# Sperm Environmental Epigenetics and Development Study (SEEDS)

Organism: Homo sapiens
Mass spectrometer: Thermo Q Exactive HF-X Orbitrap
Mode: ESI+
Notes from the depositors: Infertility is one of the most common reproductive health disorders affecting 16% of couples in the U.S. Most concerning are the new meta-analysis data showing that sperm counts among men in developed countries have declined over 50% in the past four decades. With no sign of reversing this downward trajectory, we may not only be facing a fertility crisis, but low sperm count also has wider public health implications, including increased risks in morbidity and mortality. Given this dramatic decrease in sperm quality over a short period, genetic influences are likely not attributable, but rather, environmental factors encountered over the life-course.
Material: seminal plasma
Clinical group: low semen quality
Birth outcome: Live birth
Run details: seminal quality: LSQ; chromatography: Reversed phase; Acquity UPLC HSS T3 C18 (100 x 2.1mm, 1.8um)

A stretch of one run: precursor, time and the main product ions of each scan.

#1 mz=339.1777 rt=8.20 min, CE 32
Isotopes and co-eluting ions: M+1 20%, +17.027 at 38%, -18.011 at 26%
m/z|rel. int.
84.0806|14
112.1124|8
220.8752|5
339.1798|100

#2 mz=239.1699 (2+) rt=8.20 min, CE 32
m/z|rel. int.
52.7490|5
54.8272|5
84.9589|8
105.0333|7
139.1099|8
183.1001|7
197.0090|8
206.9533|9
207.0995|10
209.0631|8
211.0263|8
224.1606|10
224.9627|15
225.0429|100
227.0213|32
241.0367|52
242.9552|6
295.2325|9
302.7908|6

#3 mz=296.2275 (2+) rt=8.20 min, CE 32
m/z|rel. int.
72.0811|4
84.0454|4
84.0810|15
98.0967|11
103.1234|7
112.1125|7
122.1586|5
130.0493|4
136.0761|6
172.1799|4
177.8674|4
195.8776|6
201.8662|6
213.8871|4
225.8863|7
251.8672|6
265.0156|6
266.9965|4
269.8726|4
281.0509|23
281.9133|13
283.0316|22
285.0434|4
296.2316|5
299.0619|100
350.0929|4
420.2753|9
442.8933|3

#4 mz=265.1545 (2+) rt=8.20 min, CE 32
m/z|rel. int.
54.3571|15
56.5835|17
73.6030|17
76.7585|19
84.9595|25
110.0718|79
120.8525|16
144.9827|21
147.7322|17
156.0773|100
167.0943|24
190.8746|22
195.0884|50
202.9866|59
213.0985|91
220.9964|70
227.4525|36
232.9973|55
242.1507|30
251.0074|63
256.1501|20
265.1547|90
299.2029|67
411.2492|18
477.7443|19

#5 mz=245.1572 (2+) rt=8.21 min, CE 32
m/z|rel. int.
70.0655|14
84.9596|6
86.0965|100
113.0345|28
114.1032|6
120.0806|18
136.9062|6
136.9338|5
158.0906|5
164.8992|7
183.1201|5
183.9128|55
185.1342|8
185.9298|6
199.9435|18
201.9236|12
202.8731|7
203.8810|7
203.9392|8
212.9461|8
213.0442|6
213.9596|20
217.9536|33
218.8682|22
220.8842|16
227.1482|12
231.0534|24
231.9709|15
236.1507|28
236.6525|8
245.1543|32
363.3868|5
415.3999|5

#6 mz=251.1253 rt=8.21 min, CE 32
m/z|rel. int.
55.0546|4
98.9847|6
174.9564|7
188.9700|30
192.9597|7
201.0953|4
202.9826|4
204.9668|6
205.1682|4
206.9793|53
218.9791|28
220.9935|5
236.9918|40
251.1287|100

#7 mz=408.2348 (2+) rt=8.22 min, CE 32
m/z|rel. int.
72.0809|28
84.0444|22
86.0965|100
87.0997|3
101.0708|12
129.0654|5
132.1020|30
145.0610|3
159.1165|3
162.1281|4
171.1130|6
197.1280|4
198.0894|5
202.0816|3
213.1120|3
216.0992|3
222.1541|5
228.1347|4
230.6278|4
245.1860|6
286.1467|6
297.1549|3
312.1346|3
315.1663|3
318.2439|7
319.2474|5
320.1743|3
336.2533|70
337.2565|61
390.3006|29
391.3039|34
425.2074|3
443.2266|4
460.2536|4
554.2604|4
571.2820|7

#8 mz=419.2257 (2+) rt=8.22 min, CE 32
m/z|rel. int.
86.0965|100
87.1001|3
132.1022|11
143.1181|5
171.1128|10
245.1863|1
283.1409|2
297.1323|4
324.1279|3
339.6803|7
340.1852|2
352.1240|2
353.6822|1
369.1510|2
370.1357|3
437.2112|1
441.1738|2
452.1853|5
453.1805|1
480.1803|2
482.2321|2
498.1924|7
554.2589|2
565.2689|6
566.2786|1
593.2623|7
594.2618|2
610.3155|1
611.2783|6
667.3387|10
668.3444|3
678.3568|3
706.3514|4
707.3403|2
724.3614|24
725.3621|5

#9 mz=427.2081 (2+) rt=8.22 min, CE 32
m/z|rel. int.
84.0443|2
86.0965|33
101.0709|2
212.0867|2
218.0862|4
226.0785|2
227.0921|16
227.5899|3
234.5787|4
241.0901|5
249.6029|2
273.6016|2
282.1174|3
282.6093|3
283.1069|3
291.1218|24
291.6163|12
292.1153|2
296.6073|2
305.1192|21
305.6135|11
314.1240|35
314.6256|7
340.1289|3
347.6632|19
348.1622|5
353.1484|4
361.6597|6
362.1573|5
370.6663|55
371.1671|14
409.6915|4
418.2027|4
418.6973|5
427.2083|100
451.1611|2

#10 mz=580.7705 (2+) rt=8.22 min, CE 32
m/z|rel. int.
84.0446|5
86.0965|8
87.0550|5
102.0556|4
110.0714|14
112.0878|5
113.0711|4
120.0812|100
121.0851|5
183.1503|7
201.1233|4
249.1236|13
255.1081|5
267.1342|24
320.6422|7
342.6396|3
355.1734|5
369.1678|15
369.6705|4
391.1640|8
411.7145|13
412.2201|6
425.7140|5
526.2374|10
549.7726|11
550.2711|6
612.2905|9
623.2554|5
640.2809|55
641.2878|12
684.2728|12
822.4249|13
823.4358|5
850.4190|32
851.4214|11
894.3941|4

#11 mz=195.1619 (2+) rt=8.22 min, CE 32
m/z|rel. int.
55.0545|3
55.9346|6
71.9293|10
72.9372|9
84.9598|21
89.9399|16
90.9477|10
95.0854|4
102.9478|3
104.9480|4
104.9638|3
105.9349|62
107.9504|10
117.9345|13
118.9430|7
119.9505|4
123.9455|15
125.9606|5
131.9500|8
134.9585|18
135.9454|7
138.1094|4
148.9747|4
149.9612|100
152.9694|3
158.1251|4
163.9766|15
167.9715|29
172.1591|3
180.9642|3
181.1640|10
181.9875|4
186.1571|9
277.2269|4
317.2568|5
333.2541|3

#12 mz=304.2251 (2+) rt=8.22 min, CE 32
m/z|rel. int.
83.0842|12
84.0811|30
86.0964|17
92.4180|10
107.0495|13
110.0717|25
112.1121|73
119.0485|17
123.0436|16
129.1388|97
130.1427|10
139.1110|14
147.0445|12
148.8422|10
165.0549|18
183.1030|22
201.8637|11
202.8751|19
203.2231|100
205.1233|42
216.1365|15
218.8703|61
220.8850|30
281.1765|41
281.6760|20
293.7825|11
334.2393|17

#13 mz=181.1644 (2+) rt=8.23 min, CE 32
m/z|rel. int.
55.9347|2
71.9295|5
72.9375|5
84.9598|100
88.9527|2
89.9400|6
90.9480|9
102.9479|10
102.9706|9
104.9637|8
105.9348|9
106.9925|4
107.9508|4
111.0235|4
116.9863|14
117.9350|3
119.9504|4
120.9591|2
121.0078|7
123.0437|2
123.9462|3
124.1127|2
125.0022|3
134.9965|8
135.9456|2
136.0758|5
137.9619|2
139.0182|7
149.0023|3
149.0252|9
149.9610|9
163.0385|6
165.0555|3
167.0144|2
167.9721|2
181.1659|2

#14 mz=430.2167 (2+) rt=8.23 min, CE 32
m/z|rel. int.
84.0802|2
86.0965|45
87.0996|2
110.0706|4
171.1137|2
284.1252|3
294.1049|2
298.1206|3
308.1084|3
316.6145|3
340.6675|2
350.6485|3
354.6650|6
355.1577|2
364.6480|5
373.1616|3
373.6755|10
374.1707|2
407.1927|2
411.7062|2
421.1881|4
421.6808|3
424.8956|3
430.2141|100
437.2063|4
442.1211|2
483.2179|4
545.2210|2
565.2650|3
611.2787|5
678.3655|2
724.3583|7
725.3508|2
728.2771|2
837.4480|21
838.4559|8

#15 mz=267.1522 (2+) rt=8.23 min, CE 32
m/z|rel. int.
59.0553|9
70.0650|17
76.0555|10
81.0699|10
95.0870|10
114.1027|18
120.0655|13
120.0814|100
171.1035|10
190.2862|11
213.1492|13
224.9325|11
227.1470|24
235.1440|22
236.1521|28
236.6541|18
258.1464|73

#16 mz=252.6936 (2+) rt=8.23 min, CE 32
m/z|rel. int.
72.0444|8
84.9594|15
98.9844|10
100.0757|100
123.0409|5
189.9686|9
197.7708|6
219.9817|6
238.9438|9
238.9902|6
243.7051|6
252.6906|13
334.2375|28
388.2859|12
405.3118|57
406.3165|9

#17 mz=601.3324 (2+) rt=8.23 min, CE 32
m/z|rel. int.
84.0445|42
84.0809|28
86.0966|80
101.0710|29
104.0533|7
110.0717|100
120.0799|13
128.1068|12
129.0668|9
129.1028|33
136.0763|20
156.0775|8
157.0974|10
173.1284|16
183.1123|13
185.0943|9
187.1451|28
201.1251|22
216.0970|8
239.1490|11
256.1758|9
369.2592|8
529.2608|12
529.6035|8
578.7548|17
583.3035|8
584.9337|8
601.3274|57
689.9910|15
690.3328|17
690.6498|10
696.0291|19
696.3314|21
696.6628|14
793.3975|9
793.9126|8

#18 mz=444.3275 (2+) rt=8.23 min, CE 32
m/z|rel. int.
72.0810|31
74.4170|9
81.0699|19
84.0805|49
86.0970|17
90.0416|12
110.0714|26
112.1121|55
129.1026|13
129.1391|23
161.9212|10
329.0757|11
335.1446|13
400.2513|28
409.1909|15
412.1194|24
417.3051|16
426.2114|17
426.3224|15
426.8056|28
430.1319|31
434.8106|46
435.3175|100
435.8170|44
444.3334|59

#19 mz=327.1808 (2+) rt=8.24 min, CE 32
m/z|rel. int.
91.0546|2
95.0490|2
107.0493|13
108.0808|2
109.0635|2
110.0714|10
119.0492|16
121.0648|2
123.0442|28
147.0443|17
160.0878|2
165.0551|21
213.1518|2
220.1337|3
222.1592|5
272.1712|6
272.6723|2
281.1753|30
281.6777|11
295.1698|5
295.6724|2
304.1783|100
304.6799|33
305.1847|2
316.2268|4
318.1720|1
327.1809|90
334.2380|23
335.2416|4
348.2564|2
425.2879|2
443.3030|6
444.3028|2
452.2758|2
489.3077|3
490.3000|1

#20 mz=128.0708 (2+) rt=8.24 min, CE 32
m/z|rel. int.
50.7709|2
51.5389|2
51.9398|4
55.0544|3
57.0445|8
58.3239|2
70.0648|4
73.3517|2
82.0653|74
84.0435|4
84.0797|4
84.1190|2
85.0837|2
86.0592|6
95.0076|3
96.9369|7
97.0038|4
99.7210|2
100.0757|21
110.0587|4
112.1114|3
113.0190|20
114.9470|2
115.0147|100
128.0694|78
132.9575|4
133.0240|8

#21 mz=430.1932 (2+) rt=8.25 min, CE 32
m/z|rel. int.
69.6677|3
72.0810|5
84.0801|3
86.0965|100
110.0709|10
113.9576|3
171.1138|8
284.1278|5
294.1079|5
316.6168|5
349.0956|5
350.6434|4
354.6700|11
355.1612|7
364.6468|7
373.1624|7
373.6689|19
386.2321|6
407.1806|4
411.2137|4
421.1906|12
421.6956|5
437.2053|4
483.2225|11
565.2723|8
611.2728|11
724.3562|17
725.3584|7
728.2801|5
837.4478|45
838.4432|16

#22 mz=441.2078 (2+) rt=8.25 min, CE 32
m/z|rel. int.
70.0647|2
72.0812|4
84.0440|6
84.0803|4
86.0955|7
110.0709|4
118.6907|2
129.1013|4
137.1112|2
241.9342|2
377.5432|3
426.2027|12
426.6935|3
432.1980|4
441.2024|100
535.2523|3
554.6216|3
706.2656|3
829.3931|6
859.4073|7

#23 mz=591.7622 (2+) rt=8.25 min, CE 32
m/z|rel. int.
84.0447|8
84.0811|8
86.0964|8
101.0711|2
102.0555|2
110.0716|24
111.0739|2
113.0707|2
120.0810|12
129.1021|8
136.0767|4
156.0776|4
201.1246|4
392.1147|3
422.7052|3
496.2291|3
499.7281|3
515.2319|2
519.2419|7
519.7412|3
538.7709|2
539.2686|4
547.7552|2
548.2441|6
548.7382|3
561.2559|5
569.7673|100
570.2673|57
570.7638|4
582.2921|3
582.8047|2
586.8136|2
587.5386|3
645.2335|5
693.3491|2
747.4025|2

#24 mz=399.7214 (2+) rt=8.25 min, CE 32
m/z|rel. int.
84.0443|17
84.0803|5
86.0965|100
101.0711|6
110.0717|5
132.1018|16
171.1126|5
174.0495|3
197.1263|8
198.0826|3
308.1574|3
311.6716|3
320.1801|6
408.1831|3
426.2041|3
460.2651|4

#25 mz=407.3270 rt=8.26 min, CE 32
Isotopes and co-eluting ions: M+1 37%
m/z|rel. int.
72.0810|12
81.0689|2
84.0438|4
84.0796|1
86.0968|10
99.0795|2
110.0698|2
132.1008|2
162.1274|1
222.1478|3
318.2417|3
336.2533|36
390.2993|20
407.3239|100

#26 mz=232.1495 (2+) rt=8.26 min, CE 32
m/z|rel. int.
55.0544|16
70.0651|12
71.0854|14
81.0336|13
83.0853|14
84.9594|8
85.0287|23
99.0807|8
114.1027|51
132.0790|18
132.5828|9
133.0864|12
143.0699|16
145.0863|9
152.0953|77
152.5955|13
153.1008|22
158.0938|8
162.1281|8
166.0923|24
173.0484|12
173.0798|8
175.0947|9
182.1055|46
183.9128|33
199.9421|10
200.1425|9
201.0430|13
201.9239|8
202.1412|17
209.1470|66
209.6488|18
217.9530|15
219.0266|10
223.1437|26
232.1502|100

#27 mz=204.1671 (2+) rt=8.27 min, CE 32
m/z|rel. int.
74.2918|8
84.0447|28
84.9599|15
97.0286|9
112.1124|11
113.1154|15
125.9394|8
125.9610|15
126.0551|100
129.0000|9
129.1389|16
130.1427|25
134.0603|19
138.0560|21
139.2121|8
143.9732|15
144.0653|17
153.9565|8
158.1188|30
161.9828|9
162.0766|17
172.9872|22
175.9620|27
181.1675|10
187.0016|15
189.9750|39
190.9966|91
195.1619|8
261.7321|7

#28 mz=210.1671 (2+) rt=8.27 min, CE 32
m/z|rel. int.
61.2644|3
68.8055|3
104.5199|4
132.9788|6
144.1097|6
145.9659|6
149.9601|5
158.0530|4
163.9772|7
176.1468|5
178.9839|5
179.9197|4
183.9128|7
192.1032|5
192.1542|5
196.9203|6
197.9269|7
201.1623|100
201.6634|25
216.5875|5
384.2893|22
385.2931|7

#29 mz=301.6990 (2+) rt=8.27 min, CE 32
m/z|rel. int.
84.0808|9
88.7689|5
110.0716|66
123.0428|6
156.0782|7
182.9715|5
278.6909|5
284.1781|6
292.6973|9
293.1866|8
301.6992|100
336.2556|5
419.3200|8
420.3163|16
421.3177|5
465.3332|20

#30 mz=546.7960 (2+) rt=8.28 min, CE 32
m/z|rel. int.
81.0699|21
84.0446|29
84.0810|24
86.0966|44
101.0715|13
110.0717|81
120.0814|18
123.0451|16
129.1026|33
136.0754|56
147.0447|14
157.1008|11
165.0551|52
167.0904|9
173.1294|10
182.0813|100
183.0833|12
185.0968|20
187.1448|16
201.1240|22
203.1081|26
213.0918|14
226.1202|14
231.1031|29
302.8148|9
329.1762|14
412.1800|46
430.1899|33
443.2747|11
488.7623|10
489.2849|10
528.2705|18
546.7963|23
617.3152|17
693.4147|12
821.4631|16

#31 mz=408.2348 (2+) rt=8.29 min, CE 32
m/z|rel. int.
65.7785|4
72.0810|5
84.0445|14
84.0813|6
86.0966|40
101.0714|7
128.0352|13
129.0688|3
132.1031|9
166.0866|4
171.1159|4
171.6154|4
246.4526|4
264.5384|4
299.2035|9
317.2104|5
319.7995|3
336.2543|16
337.2592|9
390.2241|12
391.3094|5
408.2296|100
446.7958|4

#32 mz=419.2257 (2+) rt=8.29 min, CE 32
m/z|rel. int.
77.3724|8
84.0799|7
86.0966|100
91.2872|8
110.0714|11
114.1024|16
132.1029|9
160.0342|16
171.1112|10
311.5525|9
334.2361|11
667.3329|9
724.3715|17

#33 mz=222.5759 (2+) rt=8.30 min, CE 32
m/z|rel. int.
84.0445|6
119.0311|1
128.0368|1
172.0279|1
207.0324|7
209.0130|3
215.5684|2
225.0431|100
227.0220|10

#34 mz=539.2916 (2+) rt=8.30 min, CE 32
m/z|rel. int.
84.0444|38
84.0807|19
86.0965|100
101.0714|18
105.0670|9
110.0716|56
129.0668|7
129.1019|18
130.0495|16
136.0757|21
142.1236|8
147.0754|15
157.0988|12
173.1306|6
183.1134|8
187.1441|45
197.1296|15
201.1232|19
202.1215|7
215.1383|20
216.0968|8
426.2756|7
457.4866|6
463.3174|10
477.2874|7
495.2887|6
590.7783|7
609.6506|62
609.9821|60
610.3159|28
610.6490|9
647.3439|10
647.6599|7
865.9398|8
866.4481|7
914.4410|7

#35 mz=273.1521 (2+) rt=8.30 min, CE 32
m/z|rel. int.
61.4705|5
97.6127|5
110.0713|15
112.1124|7
113.9482|5
156.0766|12
167.0945|5
189.6313|19
195.0858|6
198.6353|14
202.8726|15
202.9122|44
203.8808|9
204.1280|6
212.6336|13
213.0983|13
218.8683|31
219.8757|11
220.8829|34
221.6387|16
230.9073|17
234.8995|5
240.8893|17
250.1499|24
255.0947|6
258.9003|100

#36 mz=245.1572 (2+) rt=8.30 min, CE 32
m/z|rel. int.
57.4739|8
67.0544|8
70.0653|18
84.0442|18
84.0813|7
84.9598|11
113.0352|42
120.0806|15
164.8999|14
183.9130|100
185.9265|12
189.2150|8
193.6489|9
199.9440|32
201.1257|12
201.9223|30
202.8727|12
203.8796|16
203.9398|14
212.9443|12
213.0424|9
213.9581|38
217.9546|48
218.8684|30
220.8845|26
230.9318|12
231.0526|22
231.9683|18
236.1544|11
287.8726|8
302.7911|10

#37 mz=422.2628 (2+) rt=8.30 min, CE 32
m/z|rel. int.
69.0699|2
70.0654|8
72.0810|8
81.0701|4
84.0447|2
84.0809|6
86.0965|40
96.0446|4
102.0549|3
110.0708|2
112.1127|4
114.0556|2
116.0705|3
120.0807|2
129.1019|27
129.1364|2
142.0499|16
148.0596|2
215.1383|13
242.1856|5
243.1337|15
297.1912|2
302.8091|2
306.1909|2
307.2115|7
375.2206|4
377.2491|4
386.2437|2
404.2462|12
413.2841|2
422.2650|100
454.3389|3
488.3144|3
493.4146|2
601.3874|5
602.3816|2

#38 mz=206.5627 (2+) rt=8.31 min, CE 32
m/z|rel. int.
51.9404|3
67.9354|4
83.9300|10
84.9379|6
84.9599|10
99.0804|4
100.9914|3
101.9408|4
102.9484|10
114.9491|4
116.0524|10
116.9640|4
119.9514|5
127.9562|51
128.9586|5
128.9863|5
130.9437|4
132.9599|3
141.9352|12
144.9585|15
145.9666|75
146.9683|11
146.9973|9
159.9463|43
159.9774|3
160.9478|5
163.9768|29
164.9804|3
165.0084|6
173.9608|10
174.9925|7
177.9566|89
178.9567|11
191.9720|100
192.9695|12
193.0088|3

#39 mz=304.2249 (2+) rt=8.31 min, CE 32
m/z|rel. int.
84.0812|33
85.3901|20
89.4280|18
112.1130|33
129.1397|37
136.6109|18
148.9197|18
203.2266|26
203.8851|22
218.8676|100
220.8842|54
304.2204|53
467.4908|19

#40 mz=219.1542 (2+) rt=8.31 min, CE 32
m/z|rel. int.
55.0546|4
72.9376|2
83.0853|5
84.0808|4
84.9596|7
99.0801|6
116.9844|3
142.9986|3
146.1057|6
146.9719|2
154.9999|2
155.0373|4
156.9909|5
158.9962|5
161.0096|12
170.9986|2
172.9832|4
173.0114|9
173.0485|14
175.0005|9
187.0012|35
188.9704|5
189.0112|2
190.9964|15
191.0580|12
201.0465|15
205.0121|100
205.0465|2
206.9790|5
280.0967|2
